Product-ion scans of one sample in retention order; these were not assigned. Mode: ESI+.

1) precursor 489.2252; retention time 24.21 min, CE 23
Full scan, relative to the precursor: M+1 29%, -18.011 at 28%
75.5817 7
78.5442 9
80.8027 7
82.4479 8
91.3424 8
98.8100 9
155.2652 8
249.5748 7
418.9944 9
489.2242 100

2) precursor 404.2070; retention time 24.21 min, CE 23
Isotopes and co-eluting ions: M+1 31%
55.7483 86
62.7162 81
74.2530 83
76.6951 86
169.7403 96
171.0527 94
210.5118 86
242.9230 100
388.0700 91

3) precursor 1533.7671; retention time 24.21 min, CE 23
201.9285 64
202.0889 100
229.7116 61
330.9169 61
409.4419 66
659.2261 61
777.1558 61
896.7253 60
1359.9950 61
1360.2074 64

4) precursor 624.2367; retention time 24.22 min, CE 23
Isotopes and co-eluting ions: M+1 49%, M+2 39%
88.1357 86
94.3390 83
241.5034 94
250.2248 94
323.5855 100
556.5764 93
585.4579 98

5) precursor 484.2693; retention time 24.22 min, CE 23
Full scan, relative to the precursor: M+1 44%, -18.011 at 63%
110.9571 38
132.8210 41
151.9844 40
235.0790 47
407.7249 46
484.2752 100

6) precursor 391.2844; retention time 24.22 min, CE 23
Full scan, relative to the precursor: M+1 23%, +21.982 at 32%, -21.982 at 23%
51.4374 79
53.1428 96
65.5640 90
80.6692 100
83.7150 83
147.4376 95
205.8331 90
256.0692 94
314.4998 82
381.2032 96

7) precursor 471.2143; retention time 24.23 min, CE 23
84.1020 22
152.0903 22
162.0837 22
202.0890 46
309.1803 24
340.1138 24
354.0605 27
471.2126 100

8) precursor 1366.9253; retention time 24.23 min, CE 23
159.2014 46
165.0062 56
180.8566 50
183.0064 53
202.0888 100
214.9712 55
342.7884 50
377.7868 48
1324.5726 52

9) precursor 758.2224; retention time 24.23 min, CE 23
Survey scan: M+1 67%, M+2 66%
221.0847 12
225.0431 10
239.0952 17
281.0512 16
299.0616 100
355.0700 40
359.0283 32
415.0369 41
429.0888 58
503.1066 44

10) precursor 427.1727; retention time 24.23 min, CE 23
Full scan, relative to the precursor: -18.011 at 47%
77.9788 16
164.9200 18
214.9301 18
222.8220 21
356.9706 23
427.1726 100

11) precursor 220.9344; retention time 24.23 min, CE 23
52.7268 15
55.7650 17
61.0941 17
62.2618 16
90.9766 100
93.7481 16
99.5093 18
168.2201 18
180.5759 17
203.6717 18

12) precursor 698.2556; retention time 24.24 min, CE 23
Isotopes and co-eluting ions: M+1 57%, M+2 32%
202.0890 100
262.1703 57
306.1729 61
588.9167 50
590.0740 73
623.7664 56

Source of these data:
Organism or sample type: Homo sapiens
Instrument: Thermo Orbitrap Exploris 240
Treatment: HCMV infection (TB40/E-GFP)
Strain: HFF-hTERT fibroblasts
Time: 48 hours post infection
Material: cultured fibroblast cells
Sample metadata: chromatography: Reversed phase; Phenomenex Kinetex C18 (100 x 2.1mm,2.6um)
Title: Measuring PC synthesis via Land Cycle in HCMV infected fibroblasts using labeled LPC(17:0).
